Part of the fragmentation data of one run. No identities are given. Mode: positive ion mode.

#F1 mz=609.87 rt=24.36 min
x=238.58 y=3
x=252.92 y=1
x=284.65 y=12
x=298.54 y=16
x=312.51 y=1
x=354.08 y=1
x=354.77 y=100
x=370.65 y=7
x=372.26 y=6
x=385.45 y=4
x=386.40 y=32
x=432.45 y=1
x=488.86 y=1
x=494.95 y=1
x=576.64 y=4
x=592.65 y=1
x=609.64 y=5

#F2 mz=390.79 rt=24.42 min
x=111.07 y=1
x=111.88 y=3
x=112.69 y=2
x=120.68 y=1
x=148.87 y=100
x=149.53 y=1
x=162.90 y=9
x=166.63 y=51
x=180.64 y=8
x=259.54 y=13
x=260.41 y=24
x=277.77 y=3
x=278.65 y=84

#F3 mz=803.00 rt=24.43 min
x=292.92 y=30
x=326.83 y=4
x=358.81 y=15
x=412.86 y=100
x=459.76 y=21
x=485.38 y=6
x=503.73 y=21
x=574.72 y=17
x=606.56 y=12
x=684.34 y=12
x=689.99 y=18
x=691.56 y=11
x=692.65 y=8
x=698.77 y=49
x=740.24 y=23
x=741.77 y=7
x=755.94 y=6
x=766.54 y=10
x=785.19 y=11
x=787.30 y=12
x=803.34 y=28

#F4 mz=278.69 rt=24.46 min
x=115.53 y=8
x=120.63 y=7
x=137.91 y=2
x=142.41 y=7
x=148.80 y=46
x=162.91 y=18
x=165.70 y=7
x=166.60 y=100
x=174.87 y=6
x=180.17 y=11
x=184.66 y=4
x=186.08 y=4
x=190.87 y=11
x=202.70 y=4
x=204.35 y=78
x=205.16 y=5
x=218.87 y=17
x=233.86 y=21
x=242.53 y=9
x=250.86 y=30
x=258.82 y=5
x=259.92 y=19
x=260.62 y=6
x=261.79 y=14
x=278.88 y=58

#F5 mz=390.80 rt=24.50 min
x=112.44 y=4
x=148.87 y=100
x=162.92 y=5
x=166.61 y=42
x=180.65 y=5
x=259.57 y=4
x=260.47 y=18
x=278.66 y=60

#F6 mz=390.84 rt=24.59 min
x=112.59 y=4
x=148.87 y=100
x=149.58 y=2
x=162.72 y=6
x=166.63 y=54
x=180.58 y=7
x=259.09 y=2
x=260.31 y=25
x=277.00 y=2
x=278.60 y=88
x=376.69 y=1

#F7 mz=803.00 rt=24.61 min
x=320.02 y=31
x=360.85 y=27
x=412.78 y=100
x=422.22 y=29
x=424.07 y=3
x=460.77 y=12
x=503.82 y=25
x=531.40 y=20
x=573.03 y=30
x=574.95 y=25
x=600.97 y=12
x=689.49 y=6
x=714.51 y=29
x=715.18 y=7
x=730.05 y=42
x=739.77 y=23
x=741.60 y=7
x=758.19 y=41
x=802.63 y=25

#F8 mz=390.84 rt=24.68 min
x=112.41 y=3
x=120.85 y=1
x=148.86 y=100
x=162.93 y=6
x=166.62 y=58
x=180.64 y=10
x=258.90 y=1
x=259.69 y=4
x=260.44 y=19
x=277.70 y=3
x=278.63 y=93
x=358.75 y=1

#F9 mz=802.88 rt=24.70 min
x=297.76 y=75
x=382.59 y=39
x=386.88 y=64
x=436.67 y=57
x=561.56 y=38
x=644.02 y=100
x=645.90 y=33
x=673.16 y=34
x=783.60 y=24
x=803.16 y=30

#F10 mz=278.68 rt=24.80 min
x=86.83 y=6
x=103.82 y=8
x=115.83 y=7
x=119.77 y=5
x=122.84 y=6
x=136.16 y=14
x=137.92 y=9
x=148.88 y=75
x=163.00 y=6
x=165.97 y=16
x=166.65 y=100
x=172.82 y=5
x=186.66 y=3
x=204.37 y=63
x=205.91 y=5
x=209.66 y=7
x=215.77 y=4
x=217.64 y=3
x=226.45 y=6
x=231.65 y=2
x=232.36 y=3
x=242.52 y=11
x=250.28 y=13
x=260.69 y=27
x=278.89 y=45

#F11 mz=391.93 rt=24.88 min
x=111.79 y=1
x=112.60 y=4
x=148.88 y=71
x=162.80 y=5
x=165.82 y=1
x=166.68 y=36
x=180.56 y=5
x=258.36 y=3
x=259.21 y=5
x=260.36 y=53
x=277.58 y=1
x=278.63 y=100
x=279.68 y=2
x=358.76 y=2

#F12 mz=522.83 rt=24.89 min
x=149.89 y=4
x=260.20 y=5
x=262.56 y=4
x=276.76 y=11
x=280.78 y=4
x=295.96 y=4
x=297.45 y=8
x=300.49 y=4
x=334.60 y=5
x=357.80 y=8
x=366.73 y=5
x=377.27 y=4
x=382.43 y=2
x=384.97 y=6
x=390.74 y=100
x=391.80 y=6
x=395.99 y=8
x=404.82 y=3
x=406.42 y=7
x=407.82 y=3
x=408.84 y=3
x=409.66 y=89
x=410.64 y=24
x=423.03 y=4
x=491.08 y=12
x=493.89 y=4
x=521.13 y=4
x=523.14 y=34

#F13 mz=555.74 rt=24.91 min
x=222.66 y=20
x=298.43 y=60
x=325.85 y=20
x=326.73 y=59
x=327.46 y=6
x=328.06 y=10
x=334.93 y=20
x=343.06 y=40
x=360.58 y=11
x=371.42 y=67
x=382.49 y=15
x=390.89 y=15
x=391.58 y=12
x=423.87 y=59
x=424.84 y=39
x=436.87 y=32
x=478.71 y=31
x=481.99 y=88
x=489.06 y=11
x=494.98 y=49
x=505.63 y=18
x=519.96 y=14
x=522.57 y=52
x=528.51 y=26
x=537.66 y=100
x=538.89 y=16
x=540.87 y=9
x=546.84 y=35

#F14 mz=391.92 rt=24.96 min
x=111.77 y=1
x=112.73 y=5
x=120.89 y=1
x=147.96 y=1
x=148.89 y=79
x=162.93 y=6
x=166.60 y=34
x=180.61 y=5
x=191.03 y=1
x=258.31 y=1
x=259.26 y=7
x=260.35 y=53
x=261.40 y=1
x=277.92 y=7
x=278.63 y=100
x=279.77 y=3
x=390.18 y=2

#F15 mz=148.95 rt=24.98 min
x=56.72 y=1
x=72.88 y=2
x=83.77 y=2
x=85.71 y=6
x=100.07 y=6
x=100.86 y=1
x=102.95 y=1
x=103.76 y=4
x=104.75 y=8
x=106.84 y=1
x=116.36 y=2
x=120.39 y=3
x=121.71 y=6
x=129.85 y=1
x=130.54 y=7
x=131.79 y=2
x=132.76 y=5
x=134.95 y=2
x=147.07 y=6
x=148.86 y=100

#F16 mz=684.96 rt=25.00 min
x=239.26 y=2
x=282.89 y=1
x=284.50 y=2
x=294.93 y=2
x=298.46 y=4
x=312.54 y=2
x=354.68 y=13
x=355.87 y=5
x=357.56 y=2
x=358.43 y=26
x=359.48 y=12
x=370.83 y=5
x=371.85 y=3
x=372.76 y=7
x=373.65 y=3
x=386.17 y=4
x=389.59 y=3
x=428.04 y=5
x=428.79 y=100
x=429.79 y=51
x=444.78 y=6
x=445.84 y=2
x=446.89 y=2
x=460.44 y=10
x=461.51 y=6
x=650.89 y=2
x=666.63 y=6
x=685.03 y=4

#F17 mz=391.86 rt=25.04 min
x=112.51 y=5
x=148.85 y=72
x=149.73 y=1
x=162.90 y=4
x=166.67 y=31
x=180.65 y=7
x=258.91 y=4
x=259.53 y=5
x=260.36 y=50
x=277.96 y=6
x=278.64 y=100
x=279.73 y=3

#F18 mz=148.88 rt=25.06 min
x=68.85 y=2
x=85.68 y=6
x=92.85 y=1
x=100.74 y=4
x=101.54 y=2
x=105.92 y=1
x=107.78 y=1
x=115.78 y=1
x=116.62 y=12
x=123.10 y=2
x=130.37 y=7
x=132.89 y=7
x=134.40 y=4
x=148.90 y=100

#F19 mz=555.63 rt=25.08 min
x=222.66 y=31
x=226.86 y=12
x=269.87 y=45
x=326.28 y=60
x=326.98 y=41
x=328.21 y=10
x=344.08 y=20
x=352.84 y=19
x=369.75 y=44
x=370.74 y=31
x=371.60 y=59
x=390.12 y=37
x=422.20 y=44
x=422.93 y=26
x=432.15 y=21
x=441.26 y=67
x=452.98 y=24
x=474.97 y=31
x=501.89 y=32
x=518.51 y=41
x=519.78 y=86
x=522.90 y=25
x=524.62 y=53
x=537.10 y=100
x=537.93 y=64
x=546.55 y=61
x=554.07 y=35

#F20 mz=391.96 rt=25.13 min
x=112.55 y=4
x=148.88 y=71
x=149.79 y=1
x=162.87 y=4
x=166.67 y=29
x=180.58 y=3
x=258.06 y=2
x=259.31 y=5
x=260.42 y=53
x=278.62 y=100
x=279.54 y=2

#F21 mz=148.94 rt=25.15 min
x=85.74 y=6
x=100.68 y=12
x=101.40 y=1
x=103.13 y=1
x=103.76 y=2
x=104.81 y=7
x=109.08 y=1
x=116.72 y=5
x=121.36 y=5
x=122.99 y=1
x=130.66 y=4
x=132.68 y=9
x=148.80 y=100

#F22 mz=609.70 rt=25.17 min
x=238.57 y=5
x=249.06 y=2
x=268.73 y=2
x=280.72 y=2
x=282.59 y=2
x=284.47 y=8
x=298.49 y=10
x=339.13 y=2
x=354.74 y=100
x=370.68 y=6
x=372.11 y=7
x=372.92 y=6
x=383.40 y=3
x=385.56 y=10
x=386.49 y=24
x=413.77 y=8
x=497.49 y=4
x=519.37 y=4
x=553.16 y=2
x=576.28 y=2
x=576.94 y=2
x=590.89 y=7
x=609.71 y=7

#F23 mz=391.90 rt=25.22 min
x=112.51 y=5
x=148.88 y=66
x=149.68 y=2
x=162.96 y=5
x=166.63 y=27
x=180.61 y=4
x=258.23 y=3
x=259.26 y=5
x=260.36 y=54
x=278.64 y=100
x=279.54 y=1

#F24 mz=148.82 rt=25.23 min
x=66.83 y=2
x=72.77 y=4
x=85.80 y=18
x=99.74 y=3
x=101.75 y=1
x=104.83 y=2
x=106.94 y=1
x=116.53 y=6
x=120.18 y=2
x=120.81 y=3
x=121.88 y=4
x=129.69 y=9
x=130.65 y=14
x=132.65 y=5
x=134.50 y=7
x=148.88 y=100

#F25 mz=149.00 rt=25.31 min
x=72.78 y=1
x=85.84 y=3
x=90.29 y=2
x=100.49 y=8
x=103.69 y=2
x=104.73 y=7
x=116.61 y=2
x=119.85 y=2
x=121.86 y=1
x=129.80 y=4
x=130.85 y=3
x=132.79 y=10
x=134.15 y=2
x=147.17 y=3
x=148.85 y=100

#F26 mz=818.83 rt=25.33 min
x=508.65 y=33
x=535.84 y=100
x=590.85 y=44
x=664.54 y=37
x=668.97 y=68
x=688.10 y=79
x=702.96 y=19
x=761.37 y=79
x=783.01 y=18

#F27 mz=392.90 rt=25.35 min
x=112.45 y=3
x=113.66 y=4
x=148.86 y=66
x=149.88 y=43
x=151.20 y=1
x=161.55 y=1
x=162.97 y=8
x=163.84 y=2
x=164.66 y=1
x=166.67 y=39
x=167.71 y=18
x=168.78 y=4
x=181.34 y=1
x=197.61 y=3
x=256.00 y=2
x=258.73 y=2
x=259.83 y=13
x=260.59 y=12
x=261.37 y=30
x=262.52 y=3
x=277.96 y=5
x=278.71 y=46
x=279.69 y=100
x=280.56 y=7
x=393.02 y=2

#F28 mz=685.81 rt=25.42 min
x=280.89 y=1
x=284.83 y=2
x=298.54 y=2
x=299.54 y=4
x=300.84 y=3
x=325.90 y=2
x=354.78 y=6
x=355.72 y=5
x=356.59 y=4
x=357.52 y=6
x=358.42 y=12
x=359.51 y=13
x=360.45 y=10
x=370.88 y=2
x=372.51 y=7
x=374.46 y=2
x=386.34 y=5
x=387.50 y=3
x=428.70 y=52
x=429.83 y=100
x=430.80 y=44
x=448.13 y=1
x=460.46 y=5
x=461.38 y=9
x=462.32 y=4
x=463.12 y=1
x=667.53 y=2
x=685.87 y=3

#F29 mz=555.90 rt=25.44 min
x=269.75 y=9
x=276.88 y=9
x=304.84 y=16
x=324.96 y=5
x=325.72 y=6
x=370.83 y=23
x=371.70 y=16
x=372.79 y=26
x=386.04 y=10
x=390.13 y=12
x=390.76 y=100
x=406.12 y=5
x=414.08 y=7
x=438.71 y=22
x=443.40 y=26
x=454.93 y=14
x=491.06 y=11
x=494.26 y=10
x=518.61 y=11
x=523.68 y=8
x=536.98 y=21
x=537.62 y=16
x=538.93 y=7
x=556.22 y=23

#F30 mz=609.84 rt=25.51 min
x=237.90 y=2
x=266.72 y=2
x=284.35 y=10
x=298.55 y=30
x=302.23 y=2
x=315.78 y=1
x=346.11 y=1
x=354.76 y=100
x=367.81 y=7
x=370.70 y=7
x=385.68 y=9
x=386.35 y=34
x=446.15 y=2
x=488.74 y=4
x=521.00 y=3
x=576.78 y=6
x=578.82 y=2
x=582.65 y=2
x=592.58 y=5
x=609.94 y=12

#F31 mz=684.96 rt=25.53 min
x=238.23 y=1
x=298.79 y=2
x=299.56 y=3
x=354.85 y=10
x=355.95 y=2
x=358.36 y=21
x=359.56 y=11
x=370.79 y=3
x=372.43 y=8
x=373.46 y=3
x=385.71 y=2
x=386.56 y=2
x=387.43 y=2
x=428.77 y=100
x=429.76 y=53
x=444.55 y=2
x=445.62 y=2
x=460.28 y=15
x=461.30 y=6
x=563.78 y=1
x=650.66 y=3
x=666.63 y=5
x=682.62 y=2
x=684.98 y=4

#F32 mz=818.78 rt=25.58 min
x=371.51 y=36
x=427.71 y=76
x=437.04 y=100
x=476.65 y=45
x=596.84 y=52
x=653.05 y=20
x=668.65 y=15
x=686.26 y=84
x=701.16 y=47
x=706.76 y=92
x=728.75 y=80
x=787.62 y=37
x=800.25 y=50

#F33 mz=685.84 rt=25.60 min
x=298.69 y=2
x=354.78 y=8
x=355.84 y=12
x=356.77 y=4
x=358.52 y=18
x=359.36 y=8
x=360.24 y=5
x=371.76 y=1
x=374.48 y=6
x=387.01 y=2
x=392.24 y=2
x=428.73 y=63
x=429.76 y=100
x=430.73 y=41
x=444.74 y=2
x=445.48 y=4
x=460.34 y=6
x=461.38 y=8
x=463.03 y=2
x=651.35 y=2
x=667.51 y=5
x=686.18 y=6

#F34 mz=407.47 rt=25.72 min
x=148.56 y=59
x=166.67 y=21
x=178.08 y=40
x=218.74 y=11
x=248.61 y=15
x=251.79 y=18
x=257.73 y=20
x=258.41 y=15
x=260.43 y=6
x=274.96 y=14
x=278.02 y=21
x=278.85 y=58
x=294.78 y=17
x=320.86 y=27
x=327.01 y=27
x=344.49 y=36
x=371.50 y=19
x=375.33 y=5
x=377.79 y=5
x=386.73 y=13
x=388.63 y=100
x=389.89 y=23

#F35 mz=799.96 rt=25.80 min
x=395.70 y=23
x=457.67 y=25
x=562.18 y=23
x=597.64 y=19
x=632.97 y=8
x=637.86 y=14
x=701.34 y=34
x=702.00 y=47
x=719.85 y=25
x=725.88 y=19
x=762.27 y=52
x=766.79 y=100
x=779.16 y=16
x=780.99 y=33
x=800.10 y=43

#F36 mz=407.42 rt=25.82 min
x=132.78 y=27
x=148.86 y=71
x=165.15 y=13
x=166.75 y=25
x=181.73 y=24
x=209.61 y=52
x=212.28 y=57
x=276.43 y=26
x=278.38 y=32
x=279.07 y=13
x=279.72 y=12
x=294.34 y=100
x=323.89 y=36
x=336.12 y=23
x=351.94 y=11
x=353.60 y=5
x=362.99 y=18
x=364.93 y=12
x=371.21 y=16
x=372.11 y=23
x=376.20 y=35
x=388.44 y=33
x=389.83 y=7
x=391.15 y=33
x=407.48 y=67

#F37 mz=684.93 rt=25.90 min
x=238.52 y=3
x=252.79 y=2
x=284.70 y=4
x=298.46 y=3
x=340.15 y=1
x=340.88 y=2
x=354.64 y=14
x=355.70 y=7
x=358.53 y=25
x=359.58 y=8
x=370.69 y=1
x=372.21 y=5
x=373.45 y=2
x=386.30 y=3
x=424.82 y=1
x=428.77 y=100
x=429.79 y=62
x=444.64 y=6
x=445.87 y=2
x=446.47 y=2
x=459.68 y=4
x=460.50 y=7
x=461.40 y=3
x=489.30 y=1
x=654.80 y=1
x=666.55 y=4
x=684.67 y=5

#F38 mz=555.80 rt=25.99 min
x=166.43 y=20
x=227.60 y=4
x=282.78 y=11
x=309.80 y=11
x=315.02 y=8
x=326.02 y=10
x=326.89 y=24
x=342.77 y=14
x=343.99 y=31
x=348.67 y=25
x=359.33 y=18
x=370.78 y=11
x=373.50 y=9
x=375.85 y=26
x=386.82 y=13
x=390.71 y=82
x=396.97 y=5
x=423.76 y=7
x=438.06 y=54
x=461.42 y=6
x=464.60 y=4
x=466.82 y=7
x=467.68 y=19
x=509.79 y=7
x=527.11 y=19
x=537.03 y=18
x=538.91 y=51
x=556.18 y=100

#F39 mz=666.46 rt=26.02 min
x=353.99 y=53
x=534.97 y=37
x=609.41 y=65
x=633.93 y=100
x=657.61 y=97

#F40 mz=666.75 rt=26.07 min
x=287.46 y=100
x=325.91 y=23
x=534.66 y=11
x=623.85 y=34
x=667.09 y=73

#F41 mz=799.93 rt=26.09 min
x=380.73 y=30
x=428.46 y=13
x=491.04 y=18
x=636.70 y=100
x=685.02 y=35
x=725.12 y=40
x=750.10 y=16
x=800.08 y=91

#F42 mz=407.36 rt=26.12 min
x=148.73 y=15
x=149.91 y=4
x=165.72 y=7
x=222.88 y=3
x=240.79 y=11
x=260.20 y=7
x=276.95 y=15
x=292.74 y=11
x=294.39 y=9
x=318.78 y=11
x=321.89 y=3
x=335.12 y=12
x=344.52 y=19
x=372.77 y=4
x=374.76 y=19
x=388.83 y=35
x=407.10 y=100

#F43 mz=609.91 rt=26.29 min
x=237.48 y=7
x=268.78 y=9
x=274.46 y=14
x=284.58 y=15
x=297.93 y=10
x=298.59 y=8
x=314.70 y=5
x=329.78 y=2
x=354.70 y=100
x=370.56 y=1
x=372.40 y=4
x=386.15 y=29
x=387.53 y=4
x=552.18 y=3
x=553.51 y=7
x=574.42 y=7
x=576.75 y=7
x=590.18 y=10
x=592.71 y=6
x=610.08 y=31

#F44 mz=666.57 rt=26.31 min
x=362.96 y=30
x=423.59 y=19
x=438.86 y=19
x=452.88 y=32
x=463.75 y=28
x=519.10 y=28
x=533.21 y=100
x=551.76 y=46
x=648.01 y=46
x=649.71 y=17

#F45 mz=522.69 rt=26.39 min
x=166.64 y=1
x=254.74 y=1
x=260.43 y=1
x=278.89 y=2
x=300.46 y=1
x=389.47 y=1
x=390.74 y=100
x=395.47 y=3
x=409.68 y=18
x=410.74 y=5
x=416.71 y=2
x=427.08 y=3
x=455.39 y=2
x=522.58 y=1

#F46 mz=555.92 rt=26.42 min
x=165.93 y=6
x=171.18 y=7
x=174.69 y=7
x=235.08 y=3
x=278.23 y=8
x=297.77 y=17
x=318.38 y=25
x=325.71 y=10
x=326.71 y=34
x=338.03 y=8
x=343.38 y=2
x=359.65 y=5
x=360.32 y=4
x=390.79 y=100
x=406.00 y=4
x=424.87 y=11
x=437.35 y=8
x=449.85 y=12
x=474.72 y=14
x=490.93 y=7
x=494.98 y=23
x=537.70 y=21
x=538.86 y=23
x=556.24 y=28

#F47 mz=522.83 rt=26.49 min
x=148.75 y=2
x=260.34 y=1
x=265.39 y=2
x=278.67 y=1
x=299.91 y=1
x=300.66 y=2
x=365.36 y=1
x=366.59 y=3
x=372.48 y=2
x=377.69 y=2
x=382.03 y=1
x=390.74 y=100
x=395.57 y=7
x=396.59 y=1
x=405.01 y=1
x=409.61 y=36
x=410.57 y=5
x=435.86 y=1
x=516.03 y=1
x=522.81 y=3

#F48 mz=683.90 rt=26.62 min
x=238.45 y=2
x=266.80 y=1
x=284.70 y=4
x=294.76 y=2
x=298.43 y=4
x=312.17 y=2
x=354.77 y=12
x=357.35 y=2
x=358.47 y=34
x=370.51 y=1
x=372.52 y=6
x=386.44 y=5
x=428.73 y=100
x=444.67 y=3
x=458.05 y=2
x=459.84 y=2
x=460.48 y=11
x=683.72 y=5

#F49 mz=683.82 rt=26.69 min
x=224.59 y=1
x=238.33 y=2
x=284.55 y=4
x=294.80 y=1
x=298.48 y=4
x=336.59 y=1
x=354.82 y=13
x=357.66 y=2
x=358.48 y=34
x=361.80 y=1
x=370.91 y=2
x=372.43 y=8
x=386.37 y=4
x=428.00 y=1
x=428.75 y=100
x=444.10 y=1
x=444.82 y=3
x=446.49 y=2
x=459.75 y=5
x=460.53 y=7
x=488.64 y=2
x=683.62 y=2

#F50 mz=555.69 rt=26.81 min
x=165.85 y=11
x=216.78 y=13
x=237.86 y=31
x=299.46 y=13
x=309.10 y=51
x=314.24 y=34
x=326.55 y=25
x=328.01 y=75
x=355.01 y=20
x=368.64 y=43
x=370.60 y=80
x=371.53 y=26
x=372.68 y=11
x=390.26 y=28
x=405.89 y=41
x=412.30 y=45
x=424.00 y=23
x=428.34 y=11
x=436.38 y=15
x=457.07 y=80
x=470.61 y=9
x=497.08 y=19
x=506.04 y=19
x=517.62 y=100
x=520.36 y=14
x=536.82 y=65
x=538.00 y=69
x=546.31 y=99

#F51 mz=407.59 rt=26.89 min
x=128.41 y=40
x=140.72 y=18
x=148.68 y=100
x=152.97 y=24
x=164.82 y=70
x=165.85 y=22
x=166.70 y=63
x=181.69 y=49
x=208.74 y=6
x=225.69 y=15
x=258.23 y=23
x=276.48 y=51
x=278.71 y=18
x=279.96 y=46
x=294.61 y=27
x=300.15 y=16
x=316.91 y=12
x=334.80 y=21
x=346.75 y=23
x=357.74 y=31
x=361.88 y=22
x=371.89 y=10
x=375.78 y=23
x=388.77 y=13
x=389.85 y=21

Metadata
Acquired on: LCQ Advantage
Run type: medium control
Treatment: taurolithocholic acid (TLCA)
Dataset: Biofilm inhibitor taurolithocholic acid alters colony morphology, specialized metabolism, and virulence of Pseudomonas aeruginosa
Accession: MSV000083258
